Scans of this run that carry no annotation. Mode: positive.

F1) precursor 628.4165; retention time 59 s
73.032;68
100.083;609
100.994;236
156.116;490
157.119;71
173.060;489
174.063;51
176.108;52
201.057;178
202.059;44
210.132;418
211.132;51
300.168;102
301.239;66
328.165;999
329.171;129
330.167;47
567.262;66
625.034;181

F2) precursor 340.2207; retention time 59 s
79.023;35
93.040;50
98.997;79
121.074;46
133.080;43
137.035;36
163.089;51
184.096;139
256.249;124
322.211;88
340.221;999

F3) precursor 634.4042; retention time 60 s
124.995;26
156.115;43
210.131;201
225.057;608
226.062;78
232.117;78
312.169;26
352.164;389
353.168;71
354.180;40
479.267;260
480.276;84
634.404;999

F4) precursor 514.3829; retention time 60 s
86.065;160
100.083;993
101.087;142
142.096;112
156.116;616
157.119;113
186.129;463
187.131;90
200.146;996
201.148;151
214.126;489
215.128;51
228.143;999
229.146;138
230.147;45
341.231;59

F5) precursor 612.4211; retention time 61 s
84.997;404
100.083;428
101.088;42
103.010;60
114.101;321
156.115;296
157.063;272
157.118;48
185.061;428
210.132;78
284.173;120
312.169;999
313.172;189
314.184;161
389.272;63

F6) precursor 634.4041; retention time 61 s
124.994;39
156.116;28
185.065;21
210.131;232
211.134;27
225.057;511
226.061;59
227.071;39
232.115;70
352.164;485
353.170;84
354.180;80
365.203;22
479.268;272
480.272;72
481.278;21
634.404;999

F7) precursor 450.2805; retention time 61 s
72.047;41
103.024;52
114.100;999
115.105;87
128.118;157
160.114;60
450.281;216

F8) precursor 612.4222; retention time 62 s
84.997;377
100.083;363
103.010;75
114.101;60
156.115;269
157.063;287
158.067;43
184.022;118
185.060;452
186.064;41
189.997;51
198.040;111
210.131;42
284.174;98
312.170;999
313.173;197
314.184;62

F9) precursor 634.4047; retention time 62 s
124.996;22
156.116;23
210.132;175
211.135;32
225.057;459
226.060;57
227.069;30
232.115;83
250.127;29
352.164;435
353.167;90
354.175;41
408.095;45
410.091;34
479.270;249
480.273;79
481.282;31
597.108;55
599.107;26
634.404;999

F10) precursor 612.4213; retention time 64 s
84.997;376
100.083;333
103.010;52
156.115;264
157.063;335
166.010;53
184.022;170
185.061;472
186.064;45
189.998;55
198.039;140
284.173;120
312.169;999
313.172;194

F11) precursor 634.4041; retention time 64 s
156.116;21
210.130;173
211.133;27
225.057;511
226.061;62
232.116;59
312.170;21
352.164;524
353.168;92
408.094;93
410.093;35
479.269;298
480.270;79
597.110;71
599.108;29
634.404;999

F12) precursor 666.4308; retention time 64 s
124.994;23
139.012;16
156.116;15
157.023;25
210.131;134
211.135;29
225.057;200
226.060;16
232.115;60
239.074;30
250.127;28
257.085;121
334.159;16
352.164;335
353.169;56
366.182;19
368.164;15
384.193;89
385.195;21
479.269;339
480.272;87
481.275;16
634.404;193
635.408;58
636.409;15
666.431;999

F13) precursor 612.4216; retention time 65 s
84.997;409
100.083;333
103.010;43
156.115;245
157.064;326
184.023;53
185.061;433
186.065;47
198.039;43
284.174;126
312.170;999
313.173;186

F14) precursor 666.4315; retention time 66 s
124.994;23
139.012;15
156.116;27
157.025;19
210.132;138
211.134;23
225.057;211
226.060;17
232.116;52
239.073;26
250.127;19
257.086;107
258.090;15
352.164;300
353.168;53
366.181;24
384.192;83
385.193;19
479.269;300
480.274;88
493.284;14
511.295;16
634.404;175
635.407;54
636.414;12
666.431;999

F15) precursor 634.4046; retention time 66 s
124.995;22
156.116;34
210.132;165
211.135;27
225.057;485
226.061;47
232.115;68
250.127;22
352.164;487
353.168;90
408.094;30
479.269;279
480.272;62
597.109;28
634.403;999

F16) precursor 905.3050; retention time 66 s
100.083;999
101.086;55
869.328;295
870.331;151
871.325;155
872.332;41
905.306;276

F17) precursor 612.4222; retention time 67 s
84.997;417
100.083;363
103.010;50
156.116;253
157.063;342
185.061;459
186.064;50
284.173;121
312.169;999
313.173;193

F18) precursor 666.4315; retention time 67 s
124.994;22
139.011;20
156.115;24
157.025;26
210.131;155
211.134;19
225.057;211
226.060;24
232.115;63
239.074;20
250.126;18
257.085;118
258.089;14
352.164;302
353.167;63
366.180;30
384.192;100
385.195;19
479.269;300
480.273;79
481.275;12
493.282;14
511.299;21
634.405;157
635.406;60
636.407;13
666.431;999

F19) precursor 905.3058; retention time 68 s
100.083;999
101.087;57
184.022;43
869.327;338
870.333;177
871.328;167
872.325;71
905.305;285

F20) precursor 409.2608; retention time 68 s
309.204;777
310.209;145
409.261;999

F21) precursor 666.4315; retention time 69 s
124.995;25
139.012;25
156.115;28
157.023;35
210.131;198
211.135;17
225.057;279
226.060;26
232.114;67
239.073;50
250.126;22
257.086;168
258.089;18
352.164;380
353.168;69
366.181;41
384.191;118
479.270;343
480.272;81
493.285;17
511.297;26
634.405;164
635.408;70
666.431;999

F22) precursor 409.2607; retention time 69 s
309.204;970
310.205;144
323.219;39
409.259;999

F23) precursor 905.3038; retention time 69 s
100.083;999
101.086;75
184.022;54
869.329;297
870.331;152
871.324;185
872.329;77
905.303;267

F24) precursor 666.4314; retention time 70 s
100.082;23
124.995;39
139.012;15
156.116;31
157.024;20
210.132;161
211.134;22
225.057;256
226.059;20
232.115;62
239.073;38
250.127;27
257.085;145
258.090;21
352.165;364
353.168;68
366.182;37
384.192;90
385.195;16
479.268;310
480.270;88
493.281;20
511.295;30
634.405;162
635.408;73
636.410;16
666.430;999

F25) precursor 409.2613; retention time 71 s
182.095;36
309.203;831
310.206;189
409.261;999

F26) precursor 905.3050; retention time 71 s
100.083;999
101.085;60
869.324;269
870.332;128
871.328;187
872.333;54
905.305;315

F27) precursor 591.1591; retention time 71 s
166.010;275
171.985;98
184.023;999
185.025;93
186.019;49
189.997;190
212.056;822
213.059;99

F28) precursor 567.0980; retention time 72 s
184.023;61
355.032;54
360.114;185
361.118;52
377.016;78
402.128;521
403.130;125
438.101;50
445.118;64
487.130;83
531.121;999
532.123;264
533.121;130
567.097;617

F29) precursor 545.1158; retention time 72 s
109.073;48
153.973;77
166.010;235
171.985;362
173.052;44
184.023;999
185.026;101
186.020;46
189.997;80
337.021;138
355.033;387
356.035;56
545.115;50

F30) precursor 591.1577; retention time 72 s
166.010;329
171.985;104
184.023;999
185.026;123
189.997;237
212.056;965
213.059;99
214.054;43

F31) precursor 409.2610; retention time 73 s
184.022;39
309.203;705
310.208;83
327.173;35
409.260;999

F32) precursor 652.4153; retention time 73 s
124.996;34
143.006;32
156.115;41
166.062;18
168.076;40
182.135;17
184.022;29
210.131;171
212.058;18
225.056;215
226.062;33
232.116;54
243.068;222
244.070;22
312.165;27
352.163;307
353.167;57
354.167;17
368.146;17
370.178;188
371.179;27
397.005;25
398.995;17
479.269;268
480.272;95
495.250;21
497.279;27
498.283;23
620.392;17
621.386;18
622.023;18
623.251;73
634.402;112
635.409;43
650.381;83
652.414;999

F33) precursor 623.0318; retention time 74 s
269.923;40
289.931;51
290.916;38
331.945;109
351.950;77
353.948;42
373.957;38
393.964;189
395.960;37
413.970;124
415.966;116
455.983;171
457.980;57
475.990;186
477.986;328
540.004;856
541.007;96
558.015;284
623.032;999

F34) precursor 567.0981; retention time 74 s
184.023;56
360.116;170
361.119;40
377.016;58
402.128;459
403.131;100
445.118;52
487.130;81
531.121;999
532.123;264
533.120;116
567.098;529

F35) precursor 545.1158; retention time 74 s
109.073;60
153.973;76
166.010;287
171.985;387
184.023;999
185.026;95
189.997;92
337.021;139
355.032;359
356.036;56

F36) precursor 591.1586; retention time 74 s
166.011;242
171.985;97
184.022;999
185.027;101
189.997;238
210.130;51
212.056;667
213.060;76

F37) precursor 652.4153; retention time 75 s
100.083;23
143.006;33
156.115;35
168.076;15
184.021;21
210.131;157
211.135;57
225.058;173
226.059;24
232.116;56
243.069;151
244.071;20
250.127;31
312.172;14
352.165;246
353.167;66
368.141;20
370.174;167
371.178;32
397.009;16
479.267;204
480.272;109
481.276;14
495.246;25
497.285;42
498.290;14
547.076;16
620.385;20
622.037;19
623.248;90
624.253;16
634.409;85
635.410;51
650.378;96
652.414;999

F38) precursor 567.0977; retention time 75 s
184.023;43
360.115;191
361.119;40
377.016;69
402.128;491
403.131;103
436.090;87
438.099;46
445.118;64
487.130;89
531.121;999
532.124;280
533.119;102
565.083;163
567.097;520

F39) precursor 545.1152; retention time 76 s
109.073;48
153.973;79
166.010;257
171.985;394
184.023;999
185.026;92
189.997;89
337.021;145
355.033;326
356.036;56

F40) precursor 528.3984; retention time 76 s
100.083;984
101.086;60
156.116;335
200.146;860
201.149;131
228.143;999
229.146;158

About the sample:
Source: Moorena bouillonii
Mass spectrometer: impact HD
Latitude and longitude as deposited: 5.90 N, 162.12 W
Extract: dichloromethane-methanol (2:1)
Setting: Palmyra Atoll
Material: cyanobacterial biomass
Shrimp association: shrimp
Title: Moorena bouillonii extracts
MassIVE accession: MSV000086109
